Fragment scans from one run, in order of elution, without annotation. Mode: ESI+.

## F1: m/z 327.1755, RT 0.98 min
BEGIN PEAKS
70.0133=0.50
72.0293=0.28
84.0320=0.14
120.0402=0.27
121.0442=0.13
127.0472=0.68
129.0631=0.35
140.0440=0.16
141.0659=0.31
155.0475=0.68
157.0648=0.17
158.0586=0.17
169.0658=0.19
175.0868=0.43
212.1131=0.14
215.0878=0.17
226.0937=0.18
249.1244=0.45
255.1236=1.00
256.1245=0.15
272.1523=0.27
312.1502=0.67
END PEAKS

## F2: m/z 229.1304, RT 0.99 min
BEGIN PEAKS
67.9975=0.01
69.0183=0.05
70.0130=0.29
71.0176=0.01
72.0288=0.03
83.9954=0.03
84.0334=0.03
84.9912=0.02
85.0351=0.01
86.0485=0.52
87.0512=0.02
103.0083=0.01
110.0289=0.02
112.0421=0.02
113.0646=0.02
116.0290=1.00
117.0319=0.07
129.0642=0.02
141.0661=0.01
158.0596=0.01
185.0397=0.01
END PEAKS

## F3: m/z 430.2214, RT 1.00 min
BEGIN PEAKS
70.0131=0.18
86.0120=0.23
86.0485=0.21
116.0289=0.05
127.0472=0.81
128.0508=0.06
129.0637=0.08
143.0447=0.05
143.0819=0.08
145.0607=0.06
155.0475=1.00
156.0516=0.09
159.0424=0.07
171.0451=0.13
183.1194=0.12
189.0576=0.94
190.0616=0.07
240.1468=0.08
242.0907=0.06
250.1352=0.05
260.1044=0.06
268.1468=0.06
END PEAKS

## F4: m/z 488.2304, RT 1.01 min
BEGIN PEAKS
70.0130=0.03
86.0120=0.41
86.0483=0.12
127.0475=0.03
129.0644=0.03
130.0111=0.03
143.0453=0.32
143.0818=0.17
148.0256=0.07
155.0478=0.03
159.0424=0.04
171.0447=0.46
171.0826=0.03
172.0479=0.03
187.0434=0.06
189.0582=0.20
205.0550=0.21
246.0867=0.26
247.0898=0.03
300.1032=0.06
318.1145=1.00
319.1173=0.17
END PEAKS

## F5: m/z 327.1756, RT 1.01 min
BEGIN PEAKS
70.0129=0.49
72.0291=0.32
110.0285=0.13
112.0460=0.11
120.0393=0.14
127.0473=0.96
129.0635=0.29
141.0658=0.37
155.0465=0.61
158.0585=0.28
169.0678=0.12
175.0876=0.38
215.0876=0.18
226.0944=0.21
249.1237=0.50
255.1245=1.00
256.1276=0.13
269.1380=0.12
272.1531=0.22
303.0475=0.15
305.0864=0.11
312.1505=0.80
END PEAKS

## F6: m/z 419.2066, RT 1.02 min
BEGIN PEAKS
70.0128=0.28
86.0119=0.09
127.0473=0.77
129.0637=0.09
141.0654=0.15
155.0470=1.00
156.0492=0.08
169.0652=0.09
171.0439=0.09
175.0878=0.10
197.0754=0.09
208.0813=0.09
215.1136=0.17
226.0948=0.25
255.1245=0.26
272.1497=0.10
283.1219=0.09
284.1051=0.09
312.1499=0.24
329.1778=0.38
330.1835=0.08
390.6976=0.10
END PEAKS

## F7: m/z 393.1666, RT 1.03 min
BEGIN PEAKS
70.0131=0.02
86.0120=0.34
86.0484=0.02
87.0164=0.02
110.0287=0.01
120.0401=0.54
121.0439=0.04
127.0468=0.04
129.0634=0.01
141.0650=0.01
143.0450=0.01
143.0808=0.01
155.0476=0.03
171.0457=0.02
177.0717=0.24
178.0745=0.04
189.0579=1.00
190.0618=0.08
191.0613=0.01
205.0691=0.01
255.1234=0.02
329.1420=0.01
END PEAKS

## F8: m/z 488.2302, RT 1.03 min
BEGIN PEAKS
86.0118=0.33
86.0487=0.07
127.0452=0.02
129.0641=0.02
130.0119=0.02
143.0450=0.28
143.0815=0.17
144.0493=0.02
148.0252=0.06
155.0475=0.02
170.0129=0.02
171.0448=0.41
171.0807=0.02
172.0480=0.03
187.0415=0.05
189.0576=0.14
205.0550=0.23
206.0579=0.02
246.0865=0.16
300.1027=0.04
318.1142=1.00
319.1176=0.17
END PEAKS

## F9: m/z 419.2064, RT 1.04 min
BEGIN PEAKS
70.0128=0.26
86.0113=0.07
86.0465=0.06
127.0472=0.85
129.0648=0.11
141.0650=0.11
155.0473=1.00
169.0661=0.10
171.0452=0.08
175.0878=0.10
208.0819=0.09
214.1036=0.07
215.0891=0.09
215.1124=0.18
226.0948=0.21
255.1239=0.21
272.1514=0.08
283.1223=0.09
284.1091=0.08
312.1505=0.22
329.1778=0.32
390.6943=0.12
END PEAKS

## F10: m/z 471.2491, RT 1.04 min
BEGIN PEAKS
70.0129=0.38
101.0264=0.20
127.0470=0.56
129.0270=0.19
129.0633=0.50
141.0652=0.37
143.0456=0.18
155.0469=1.00
169.0648=0.42
171.0445=0.30
173.0246=0.21
173.0606=0.51
186.0944=0.25
187.0781=0.32
189.0581=0.20
226.0947=0.50
244.1068=0.29
254.1279=0.22
283.1574=0.23
286.1208=0.21
315.1497=0.51
372.1769=0.28
END PEAKS

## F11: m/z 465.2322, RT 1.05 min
BEGIN PEAKS
86.0116=0.18
86.0483=0.22
101.0262=0.22
129.0267=0.52
129.0632=1.00
143.0449=0.19
143.0807=0.18
155.0470=0.34
169.1017=0.27
171.0455=0.25
186.0938=0.50
197.1003=0.18
200.0755=0.43
228.0736=0.33
229.1056=0.29
243.1228=0.19
257.1037=0.85
333.1624=0.22
342.1989=0.39
356.1801=0.58
413.2083=0.21
447.2107=0.21
END PEAKS

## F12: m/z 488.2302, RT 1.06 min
BEGIN PEAKS
86.0120=0.38
86.0483=0.06
87.0154=0.02
130.0112=0.03
143.0450=0.31
143.0818=0.18
144.0480=0.03
148.0250=0.07
159.0431=0.02
171.0447=0.41
171.0817=0.02
172.0487=0.03
187.0418=0.05
189.0580=0.11
205.0548=0.26
206.0581=0.02
246.0859=0.12
272.1055=0.02
300.1023=0.04
318.1140=1.00
319.1169=0.17
320.1176=0.03
END PEAKS

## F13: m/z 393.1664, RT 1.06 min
BEGIN PEAKS
70.0130=0.02
86.0119=0.30
87.0151=0.02
110.0285=0.02
120.0400=0.51
121.0432=0.06
127.0472=0.03
129.0635=0.02
143.0448=0.03
155.0470=0.02
171.0456=0.02
175.0876=0.01
177.0717=0.23
178.0735=0.02
189.0580=1.00
190.0610=0.09
191.0649=0.01
205.0694=0.01
226.0919=0.01
255.1240=0.01
329.1401=0.01
329.1808=0.01
END PEAKS

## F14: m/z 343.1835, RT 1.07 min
BEGIN PEAKS
70.0128=0.25
83.9962=0.02
84.0316=0.02
86.0126=0.02
86.0483=0.06
104.9900=0.02
110.0291=0.04
113.0292=0.02
116.0290=0.02
127.0474=1.00
128.0319=0.02
128.0508=0.06
129.0632=0.04
155.0472=0.73
156.0491=0.06
171.0802=0.03
183.1194=0.16
189.0956=0.04
211.1182=0.04
214.1065=0.02
240.1492=0.02
286.1559=0.04
END PEAKS

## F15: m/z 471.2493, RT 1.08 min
BEGIN PEAKS
70.0133=0.33
86.0118=0.21
101.0258=0.30
127.0469=0.66
129.0272=0.36
129.0629=0.58
141.0660=0.36
155.0468=1.00
169.0658=0.25
171.0448=0.31
173.0241=0.30
173.0606=0.48
186.0939=0.31
187.0786=0.95
226.0935=0.37
244.0700=0.17
244.1071=0.65
255.1262=0.19
283.1579=0.17
286.1228=0.21
315.1500=0.43
372.1748=0.24
END PEAKS

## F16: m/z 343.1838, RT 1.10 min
BEGIN PEAKS
70.0129=0.24
83.9954=0.02
84.0331=0.03
86.0483=0.06
102.0110=0.01
110.0280=0.04
116.0280=0.02
127.0473=1.00
128.0500=0.07
129.0642=0.03
143.0463=0.01
155.0473=0.67
156.0499=0.05
158.0580=0.02
173.0632=0.02
183.1188=0.15
184.1227=0.01
189.0928=0.03
211.1177=0.04
240.1476=0.03
268.1479=0.01
286.1562=0.04
END PEAKS

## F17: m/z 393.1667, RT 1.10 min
BEGIN PEAKS
70.0132=0.03
86.0123=0.29
86.0484=0.03
120.0403=0.48
121.0434=0.04
127.0472=0.04
129.0630=0.02
139.0496=0.01
143.0439=0.03
155.0473=0.03
156.0439=0.02
169.0723=0.02
171.0444=0.02
177.0721=0.24
178.0733=0.03
189.0580=1.00
190.0610=0.08
191.0584=0.02
230.1158=0.02
255.1233=0.02
329.1436=0.02
329.1743=0.02
END PEAKS

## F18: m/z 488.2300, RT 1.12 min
BEGIN PEAKS
86.0119=0.35
86.0483=0.04
130.0112=0.02
143.0452=0.28
143.0814=0.17
144.0490=0.02
144.0847=0.02
148.0252=0.07
159.0430=0.02
170.0134=0.02
171.0445=0.36
172.0470=0.03
187.0419=0.04
189.0573=0.07
205.0550=0.24
206.0585=0.02
246.0869=0.02
272.1051=0.02
300.1013=0.04
318.1140=1.00
319.1171=0.15
320.1197=0.02
END PEAKS

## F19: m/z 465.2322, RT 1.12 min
BEGIN PEAKS
86.0483=0.23
101.0263=0.26
129.0270=0.63
129.0631=0.85
143.0454=0.23
143.0822=0.23
155.0470=0.32
169.1018=0.21
171.0450=0.29
186.0945=0.56
197.1009=0.23
200.0755=0.45
228.0735=0.30
229.1063=0.26
243.1239=0.19
257.1034=1.00
268.1455=0.21
333.1627=0.28
342.1998=0.52
356.1802=0.66
413.2048=0.21
447.2125=0.21
END PEAKS

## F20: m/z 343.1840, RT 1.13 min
BEGIN PEAKS
70.0129=0.27
72.0290=0.02
84.0329=0.03
86.0487=0.11
104.9893=0.03
110.0282=0.04
116.0285=0.03
127.0474=1.00
128.0501=0.07
129.0638=0.05
130.0262=0.03
136.0379=0.03
143.0809=0.02
155.0467=0.73
156.0465=0.03
173.0619=0.03
175.0851=0.02
183.1194=0.12
189.0932=0.03
211.1172=0.03
240.1498=0.04
286.1578=0.05
END PEAKS

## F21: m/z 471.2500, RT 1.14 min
BEGIN PEAKS
70.0127=0.24
86.0120=0.10
101.0269=0.24
127.0475=0.43
129.0273=0.22
129.0640=0.36
141.0656=0.14
145.0248=0.09
155.0471=0.66
171.0444=0.16
173.0239=0.14
173.0601=0.14
186.0950=0.19
187.0786=1.00
188.0796=0.11
226.0946=0.16
244.1066=0.56
245.1068=0.10
283.1571=0.12
286.1231=0.11
315.1516=0.13
372.1788=0.09
END PEAKS

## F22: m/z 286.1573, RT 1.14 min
BEGIN PEAKS
70.0131=0.18
83.9962=0.03
84.0324=0.10
86.0486=0.26
87.0550=0.03
110.0279=0.15
111.0293=0.02
116.0291=1.00
117.0321=0.07
120.0395=0.06
127.0479=0.19
129.0650=0.05
141.0662=0.04
143.0820=0.03
155.0477=0.10
156.0442=0.03
173.0608=0.88
174.0639=0.07
197.0773=0.03
212.0917=0.05
229.1318=0.04
244.1455=0.04
END PEAKS

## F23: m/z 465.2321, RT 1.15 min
BEGIN PEAKS
86.0119=0.19
86.0486=0.22
101.0264=0.28
129.0269=0.64
129.0633=0.99
143.0449=0.20
143.0813=0.21
155.0471=0.31
171.0443=0.33
186.0578=0.20
186.0938=0.54
197.1005=0.24
200.0754=0.51
228.0733=0.32
229.1058=0.29
243.1231=0.26
257.1035=1.00
333.1613=0.26
342.2004=0.42
356.1802=0.64
413.2043=0.20
447.2124=0.22
END PEAKS

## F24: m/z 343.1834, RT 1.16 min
BEGIN PEAKS
70.0128=0.28
83.9952=0.06
84.0317=0.12
86.0486=0.09
104.9900=0.05
110.0281=0.11
116.0288=0.06
125.0313=0.04
127.0475=1.00
128.0493=0.06
129.0620=0.13
130.0255=0.05
143.0815=0.07
155.0469=0.78
156.0504=0.08
163.0423=0.04
171.0442=0.04
173.0596=0.08
183.1189=0.25
189.0943=0.07
284.1223=0.07
329.1810=0.04
END PEAKS

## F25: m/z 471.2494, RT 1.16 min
BEGIN PEAKS
70.0125=0.24
72.0295=0.15
86.0110=0.17
101.0267=0.29
127.0472=0.57
129.0267=0.24
129.0632=0.53
141.0655=0.19
145.0234=0.15
155.0472=0.84
169.0666=0.19
171.0443=0.26
173.0251=0.23
173.0609=0.17
186.0946=0.21
187.0779=1.00
188.0803=0.15
189.0587=0.15
226.0946=0.19
244.1060=0.55
283.1568=0.20
315.1521=0.18
END PEAKS

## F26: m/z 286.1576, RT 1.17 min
BEGIN PEAKS
70.0129=0.22
72.0281=0.03
83.9951=0.04
84.0327=0.06
86.0485=0.29
110.0288=0.12
116.0291=1.00
117.0322=0.05
120.0401=0.05
127.0474=0.19
129.0627=0.08
141.0657=0.03
155.0471=0.09
156.0481=0.04
173.0612=0.88
174.0639=0.11
194.0536=0.03
212.0934=0.03
229.1284=0.04
244.1446=0.03
262.0456=0.03
268.0804=0.03
END PEAKS

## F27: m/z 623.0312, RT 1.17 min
BEGIN PEAKS
289.9250=0.04
331.9379=0.06
351.9476=0.04
393.9596=0.14
413.9675=0.09
415.9628=0.10
455.9795=0.13
457.9756=0.04
475.9860=0.14
477.9832=0.29
540.0021=0.73
541.0053=0.09
558.0144=0.26
623.0314=1.00
END PEAKS

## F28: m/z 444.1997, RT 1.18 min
BEGIN PEAKS
70.0122=0.30
86.0122=0.81
101.0254=0.29
127.0472=0.23
129.0633=0.14
141.0294=0.19
143.0450=0.68
155.0477=0.41
159.0425=0.27
171.0441=0.74
175.0885=0.21
187.0414=0.15
226.0950=0.18
255.1234=0.40
272.1037=0.17
300.1013=0.48
312.1516=0.58
329.1781=0.45
380.1669=1.00
380.6674=0.39
381.1694=0.20
442.2350=0.17
END PEAKS

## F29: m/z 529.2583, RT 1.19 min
BEGIN PEAKS
70.0124=0.20
127.0475=0.38
129.0635=0.07
141.0290=0.07
155.0475=0.63
159.0422=0.31
171.0454=0.10
187.0421=0.31
187.0786=1.00
188.0817=0.11
189.0582=0.19
226.0952=0.12
227.0791=0.06
244.1065=0.61
245.1109=0.10
268.1084=0.06
286.1226=0.18
287.1234=0.07
329.1432=0.06
343.1465=0.07
343.1806=0.08
499.2212=0.07
END PEAKS

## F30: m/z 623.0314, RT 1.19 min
BEGIN PEAKS
289.9246=0.05
318.1161=0.04
331.9389=0.08
351.9483=0.06
393.9593=0.15
413.9673=0.10
415.9640=0.10
455.9809=0.16
457.9762=0.06
475.9883=0.15
477.9833=0.30
478.9822=0.04
540.0027=0.79
541.0045=0.08
558.0135=0.31
623.0322=1.00
END PEAKS

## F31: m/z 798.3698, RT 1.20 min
BEGIN PEAKS
155.0479=0.10
244.1425=0.10
268.1083=0.10
272.1039=0.09
311.1172=0.11
318.1145=0.30
373.1616=0.18
398.1957=0.17
399.1769=0.39
400.1750=0.14
414.2257=0.30
543.2355=0.24
544.2355=0.20
594.2842=0.10
640.2944=1.00
641.2928=0.75
642.2908=0.21
670.3060=0.19
698.3170=0.11
795.4060=0.59
796.4070=0.29
798.3702=0.96
END PEAKS

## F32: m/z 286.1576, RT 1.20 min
BEGIN PEAKS
70.0139=0.19
83.9974=0.03
84.0315=0.09
86.0116=0.02
86.0484=0.22
87.0533=0.03
110.0285=0.15
112.0452=0.03
116.0292=1.00
117.0328=0.07
120.0409=0.03
127.0474=0.09
129.0630=0.03
136.0384=0.02
141.0635=0.02
143.0833=0.03
152.0215=0.03
155.0480=0.03
169.0630=0.02
173.0608=0.62
174.0643=0.04
268.0799=0.02
END PEAKS

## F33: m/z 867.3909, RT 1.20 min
BEGIN PEAKS
155.0475=0.06
171.0447=0.10
244.1076=0.19
301.1320=0.05
318.1137=0.13
398.1935=0.80
399.1952=0.20
414.1908=0.09
438.1883=0.14
454.1873=0.12
471.2137=0.07
511.2450=0.71
512.2463=0.15
568.2719=0.09
624.2618=0.06
625.2982=0.05
669.3210=0.18
670.3257=0.08
681.3222=1.00
682.3269=0.38
683.3300=0.10
867.3936=0.82
END PEAKS

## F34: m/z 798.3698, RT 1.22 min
BEGIN PEAKS
171.0443=0.10
244.1446=0.12
260.1032=0.09
268.1107=0.13
318.1133=0.29
373.1598=0.15
398.1931=0.12
399.1773=0.43
400.1726=0.15
414.2252=0.39
415.2298=0.11
426.1898=0.09
511.2415=0.08
543.2364=0.27
544.2366=0.18
640.2946=0.92
641.2935=0.78
642.2917=0.23
670.3049=0.14
795.4020=0.62
796.4062=0.30
798.3701=1.00
END PEAKS

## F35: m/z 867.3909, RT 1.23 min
BEGIN PEAKS
171.0440=0.07
244.1065=0.15
268.1101=0.09
301.1330=0.11
318.1131=0.14
398.1932=0.86
399.1961=0.16
414.1877=0.08
438.1918=0.12
454.1894=0.13
471.2099=0.06
511.2462=0.74
512.2493=0.18
568.2695=0.10
606.2883=0.05
624.2620=0.07
669.3206=0.20
670.3239=0.09
681.3222=1.00
682.3249=0.41
683.3286=0.09
867.3898=0.79
END PEAKS

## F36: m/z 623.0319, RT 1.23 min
BEGIN PEAKS
331.9386=0.08
351.9471=0.06
353.9406=0.04
393.9603=0.15
413.9675=0.09
415.9619=0.11
455.9795=0.15
457.9729=0.04
475.9886=0.18
477.9832=0.27
478.9814=0.04
540.0031=0.77
541.0056=0.10
558.0138=0.31
623.0320=1.00
END PEAKS

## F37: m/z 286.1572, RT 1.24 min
BEGIN PEAKS
70.0130=0.19
83.9971=0.04
84.0322=0.05
86.0483=0.23
98.9304=0.04
110.0284=0.13
116.0295=1.00
116.9448=0.04
117.0356=0.04
120.0399=0.04
127.0479=0.16
129.0649=0.07
130.0468=0.03
141.0638=0.05
143.0820=0.05
152.0217=0.03
155.0479=0.05
156.0422=0.04
173.0613=0.67
174.0656=0.08
212.0931=0.03
243.0174=0.03
END PEAKS

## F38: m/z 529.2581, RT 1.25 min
BEGIN PEAKS
70.0128=0.17
72.0289=0.06
102.0099=0.07
127.0471=0.31
129.0631=0.06
141.0303=0.08
155.0478=0.46
156.0486=0.06
159.0435=0.23
171.0451=0.09
187.0423=0.34
187.0784=1.00
188.0810=0.11
189.0578=0.22
226.0949=0.08
244.1071=0.58
245.1101=0.08
268.1097=0.08
286.1216=0.18
329.1431=0.07
343.1825=0.08
499.2204=0.09
END PEAKS

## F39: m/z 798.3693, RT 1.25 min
BEGIN PEAKS
155.0472=0.09
244.1434=0.10
245.0916=0.09
260.1008=0.11
311.1199=0.10
318.1150=0.23
373.1602=0.17
399.1775=0.44
400.1758=0.16
414.2264=0.35
415.2284=0.09
543.2383=0.24
544.2346=0.16
640.2942=0.93
641.2916=0.66
642.2923=0.25
670.3044=0.14
698.3154=0.10
780.3553=0.09
795.4047=0.65
796.4066=0.29
798.3726=1.00
END PEAKS

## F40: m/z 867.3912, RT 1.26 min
BEGIN PEAKS
155.0481=0.06
171.0448=0.11
244.1072=0.13
268.1072=0.05
318.1145=0.15
398.1927=0.81
399.1954=0.17
414.1886=0.12
438.1921=0.11
454.1853=0.10
471.2137=0.07
511.2460=0.62
512.2521=0.15
568.2698=0.09
624.2646=0.05
669.3223=0.17
670.3290=0.08
681.3229=1.00
682.3249=0.38
683.3265=0.12
850.4061=0.05
867.3921=0.69
END PEAKS

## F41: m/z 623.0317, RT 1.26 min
BEGIN PEAKS
289.9244=0.04
331.9380=0.08
351.9456=0.07
393.9598=0.12
413.9659=0.08
415.9628=0.10
455.9806=0.14
457.9758=0.04
475.9870=0.14
477.9829=0.27
540.0032=0.72
541.0060=0.07
558.0155=0.24
623.0323=1.00
END PEAKS

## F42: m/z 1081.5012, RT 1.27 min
BEGIN PEAKS
155.0471=0.02
301.1343=0.04
318.1125=0.05
358.1564=0.01
396.1778=0.03
471.2141=0.36
472.2157=0.09
473.2206=0.02
488.2301=0.03
542.2533=0.05
593.2675=0.04
599.2750=0.02
611.2807=0.15
612.2811=0.05
613.2789=0.02
686.3138=0.02
781.3555=0.01
867.4008=0.03
927.4185=0.02
1006.4721=0.01
1024.4695=0.02
1081.5032=1.00
END PEAKS

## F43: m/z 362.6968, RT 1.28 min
BEGIN PEAKS
70.0126=0.22
72.0289=0.22
110.0288=0.08
112.0446=0.06
127.0470=0.38
129.0626=0.07
141.0669=0.09
143.0815=1.00
155.0475=0.43
156.0477=0.09
158.0594=0.07
169.0669=0.07
171.0814=0.20
175.0873=0.11
212.1151=0.07
226.0944=0.11
249.1239=0.23
255.1238=0.45
272.1515=0.10
312.1509=0.37
329.1781=0.32
332.1665=0.09
END PEAKS

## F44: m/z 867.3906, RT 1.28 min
BEGIN PEAKS
171.0446=0.07
244.1070=0.11
318.1120=0.12
381.1651=0.05
398.1940=0.73
399.1972=0.15
414.1852=0.08
426.1897=0.05
438.1899=0.11
454.1866=0.10
471.2144=0.06
511.2473=0.60
512.2479=0.14
568.2713=0.09
606.2842=0.05
624.2605=0.06
669.3237=0.19
670.3248=0.07
681.3221=1.00
682.3275=0.38
683.3250=0.07
867.3912=0.77
END PEAKS

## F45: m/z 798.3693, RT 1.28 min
BEGIN PEAKS
155.0475=0.12
245.0918=0.12
260.1032=0.11
268.1101=0.11
311.1191=0.08
318.1129=0.20
373.1619=0.19
399.1781=0.49
400.1747=0.18
414.2252=0.25
426.1915=0.09
543.2390=0.22
544.2345=0.15
640.2937=0.82
641.2928=0.69
642.2892=0.24
670.3060=0.16
698.3146=0.08
780.3578=0.09
795.4050=0.38
796.4055=0.21
798.3719=1.00
END PEAKS

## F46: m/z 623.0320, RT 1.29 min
BEGIN PEAKS
289.9242=0.04
331.9396=0.07
351.9462=0.06
393.9594=0.12
413.9666=0.09
415.9644=0.10
455.9808=0.12
475.9876=0.18
477.9836=0.29
540.0023=0.75
541.0042=0.08
558.0145=0.27
559.0167=0.04
623.0323=1.00
END PEAKS

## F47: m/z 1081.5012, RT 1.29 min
BEGIN PEAKS
155.0459=0.02
301.1344=0.05
318.1119=0.04
396.1798=0.04
471.2133=0.43
472.2155=0.12
473.2207=0.02
488.2358=0.02
542.2505=0.03
554.2496=0.02
583.2809=0.02
593.2681=0.02
599.2759=0.02
611.2789=0.14
612.2794=0.03
686.3119=0.02
781.3539=0.03
867.4012=0.02
868.3973=0.02
927.4118=0.02
1006.4723=0.02
1081.5033=1.00
END PEAKS

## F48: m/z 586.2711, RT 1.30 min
BEGIN PEAKS
70.0123=0.08
127.0476=0.15
136.0248=0.18
155.0478=0.31
171.0448=0.08
173.0617=0.09
187.0431=0.06
187.0781=1.00
188.0815=0.09
189.0579=0.07
226.0926=0.08
242.0901=0.06
244.1064=0.47
245.1084=0.07
318.1129=0.10
398.1942=0.09
414.2250=0.12
469.2359=0.06
583.2889=0.12
584.3027=0.16
584.3391=0.15
586.2733=0.09
END PEAKS

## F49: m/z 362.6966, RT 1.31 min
BEGIN PEAKS
70.0128=0.24
72.0289=0.20
115.0454=0.07
127.0471=0.52
141.0657=0.09
143.0816=1.00
144.0849=0.06
155.0474=0.54
158.0587=0.09
171.0811=0.26
175.0876=0.15
212.1131=0.08
215.0880=0.10
226.0955=0.13
249.1231=0.23
255.1232=0.50
256.1262=0.08
272.1517=0.11
283.1210=0.07
312.1512=0.39
313.1520=0.06
329.1791=0.34
END PEAKS

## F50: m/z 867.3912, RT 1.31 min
BEGIN PEAKS
171.0444=0.10
244.1065=0.10
268.1115=0.06
301.1318=0.06
318.1153=0.06
398.1925=0.55
399.1967=0.12
414.1893=0.10
426.1868=0.05
438.1898=0.12
454.1844=0.10
511.2468=0.69
512.2487=0.16
568.2701=0.07
624.2639=0.05
669.3215=0.15
670.3244=0.06
681.3206=1.00
682.3268=0.41
683.3218=0.07
850.4025=0.04
867.3907=0.74
END PEAKS

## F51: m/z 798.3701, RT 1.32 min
BEGIN PEAKS
155.0468=0.09
245.0887=0.11
260.1018=0.10
268.1084=0.15
318.1124=0.10
373.1598=0.14
374.1559=0.12
399.1775=0.60
400.1774=0.25
414.2253=0.15
426.1889=0.09
543.2360=0.22
544.2351=0.22
640.2952=0.93
641.2932=0.84
642.2925=0.34
670.3063=0.23
698.3108=0.10
780.3561=0.09
795.4056=0.21
796.4089=0.12
798.3712=1.00
END PEAKS

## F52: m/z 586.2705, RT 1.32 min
BEGIN PEAKS
70.0128=0.08
127.0476=0.13
136.0238=0.10
155.0471=0.33
156.0509=0.05
187.0782=1.00
188.0810=0.10
189.0579=0.07
226.0946=0.07
242.0917=0.08
244.1071=0.47
318.1159=0.05
341.1667=0.05
398.1935=0.08
412.2102=0.08
414.2247=0.09
429.1815=0.04
469.2328=0.05
493.2162=0.05
583.2959=0.07
584.3063=0.13
586.2740=0.08
END PEAKS

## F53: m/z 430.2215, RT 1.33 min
BEGIN PEAKS
70.0126=0.07
84.0318=0.04
86.0121=0.31
86.0481=0.10
102.0107=0.04
127.0478=0.07
129.0637=0.04
141.0284=0.04
143.0453=0.31
143.0814=0.19
144.0488=0.03
147.0403=0.08
155.0476=0.09
159.0425=0.05
171.0448=0.43
171.0802=0.03
172.0486=0.04
189.0562=0.04
244.1066=0.04
260.1035=1.00
261.1072=0.11
268.1064=0.04
END PEAKS

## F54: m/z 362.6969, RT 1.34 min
BEGIN PEAKS
70.0131=0.20
72.0290=0.21
127.0474=0.47
141.0657=0.09
143.0817=1.00
144.0848=0.07
155.0472=0.51
158.0587=0.09
171.0810=0.26
175.0878=0.13
212.1125=0.10
215.0883=0.07
226.0937=0.15
249.1233=0.27
255.1240=0.47
256.1276=0.06
272.1524=0.10
283.1212=0.07
312.1509=0.38
313.1537=0.07
329.1787=0.34
332.1690=0.06
END PEAKS

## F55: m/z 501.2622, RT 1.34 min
BEGIN PEAKS
70.0125=0.10
86.0116=0.15
86.0485=0.15
127.0471=0.20
143.0451=0.28
143.0809=0.15
155.0477=0.29
171.0448=1.00
171.0805=0.11
172.0489=0.10
188.0747=0.10
203.1114=0.13
215.1130=0.45
245.0908=0.23
256.1445=0.25
272.1419=0.11
284.1425=0.33
285.1467=0.07
299.1182=0.12
302.1177=0.21
373.1970=0.52
374.2001=0.12
END PEAKS

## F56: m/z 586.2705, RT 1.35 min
BEGIN PEAKS
70.0128=0.07
127.0477=0.17
136.0244=0.10
155.0471=0.32
156.0485=0.05
171.0446=0.08
187.0784=1.00
188.0815=0.12
226.0942=0.06
242.0909=0.08
244.1065=0.50
245.1114=0.06
341.1691=0.06
388.1636=0.06
398.1936=0.09
412.2101=0.07
414.2255=0.08
429.1814=0.05
469.2371=0.07
493.2173=0.05
584.3051=0.14
586.2756=0.08
END PEAKS

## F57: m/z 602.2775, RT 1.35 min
BEGIN PEAKS
86.0120=0.09
143.0453=0.12
143.0819=0.06
171.0444=0.39
172.0484=0.04
188.0739=0.04
191.0371=0.24
214.0924=0.11
242.0910=0.44
243.0951=0.05
262.0832=0.14
263.0860=0.06
299.1187=0.04
319.1096=0.07
320.1118=0.04
357.1277=0.22
358.1321=0.04
384.2134=0.04
412.2107=0.04
417.1733=0.12
432.1644=1.00
433.1664=0.20
END PEAKS

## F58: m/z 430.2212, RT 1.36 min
BEGIN PEAKS
70.0133=0.07
86.0120=0.33
86.0487=0.10
127.0470=0.08
129.0623=0.04
141.0300=0.04
141.0661=0.03
143.0451=0.30
143.0814=0.21
147.0403=0.13
155.0477=0.08
159.0429=0.04
171.0448=0.35
171.0798=0.03
172.0474=0.04
177.0701=0.03
189.0579=0.05
242.0900=0.03
244.1089=0.03
260.1035=1.00
261.1057=0.13
268.1093=0.04
END PEAKS

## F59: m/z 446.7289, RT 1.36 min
BEGIN PEAKS
70.0128=0.30
86.0122=0.75
127.0471=0.44
129.0629=0.18
141.0657=0.37
143.0452=0.84
155.0467=0.62
159.0436=0.20
169.0656=0.35
171.0452=1.00
226.0932=0.51
255.1239=0.43
268.1104=0.19
300.1017=0.17
312.1494=0.45
329.1792=0.30
339.1534=0.18
361.6895=0.65
362.1890=0.30
380.1663=0.34
400.2222=0.17
446.7275=0.39
END PEAKS

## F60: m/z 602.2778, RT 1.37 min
BEGIN PEAKS
86.0116=0.06
143.0449=0.10
143.0811=0.07
171.0448=0.40
172.0476=0.04
187.0420=0.04
188.0743=0.04
191.0375=0.25
214.0925=0.09
242.0907=0.44
243.0950=0.05
262.0831=0.16
263.0863=0.07
319.1093=0.08
320.1113=0.05
357.1273=0.20
384.2135=0.05
412.2101=0.05
414.1541=0.04
417.1711=0.14
432.1646=1.00
433.1672=0.20
END PEAKS

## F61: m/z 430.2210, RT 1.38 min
BEGIN PEAKS
70.0128=0.04
86.0118=0.37
86.0479=0.08
127.0469=0.06
129.0637=0.05
141.0283=0.03
143.0451=0.26
143.0814=0.20
144.0477=0.02
144.0839=0.03
147.0409=0.11
155.0457=0.07
159.0429=0.03
171.0449=0.42
171.0800=0.03
172.0477=0.03
189.0569=0.03
242.0905=0.03
244.1060=0.04
260.1032=1.00
261.1055=0.11
268.1080=0.02
END PEAKS

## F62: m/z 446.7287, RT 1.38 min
BEGIN PEAKS
70.0128=0.38
86.0119=0.61
127.0475=0.45
141.0659=0.44
143.0451=0.86
155.0473=0.62
159.0447=0.18
169.0652=0.25
171.0447=1.00
175.0874=0.18
226.0936=0.55
255.1252=0.48
268.1077=0.20
311.1552=0.19
312.1504=0.52
329.1768=0.28
339.1541=0.18
361.6881=0.72
362.1914=0.26
380.1676=0.31
400.2216=0.16
446.7299=0.45
END PEAKS

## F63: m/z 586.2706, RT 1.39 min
BEGIN PEAKS
70.0134=0.10
127.0471=0.14
136.0234=0.08
155.0477=0.34
171.0444=0.08
187.0781=1.00
188.0810=0.11
189.0579=0.06
226.0930=0.08
244.1069=0.51
245.1094=0.07
388.1654=0.05
398.1976=0.05
412.2091=0.05
414.2257=0.06
418.1861=0.06
429.1862=0.05
469.2374=0.05
583.2919=0.06
584.3028=0.08
584.3383=0.08
586.2761=0.08
END PEAKS

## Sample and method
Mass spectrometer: impact HD
Medium: DSMZ medium 514
Run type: medium control
Extract: methanol
Setting: growth temperature 30 C
Data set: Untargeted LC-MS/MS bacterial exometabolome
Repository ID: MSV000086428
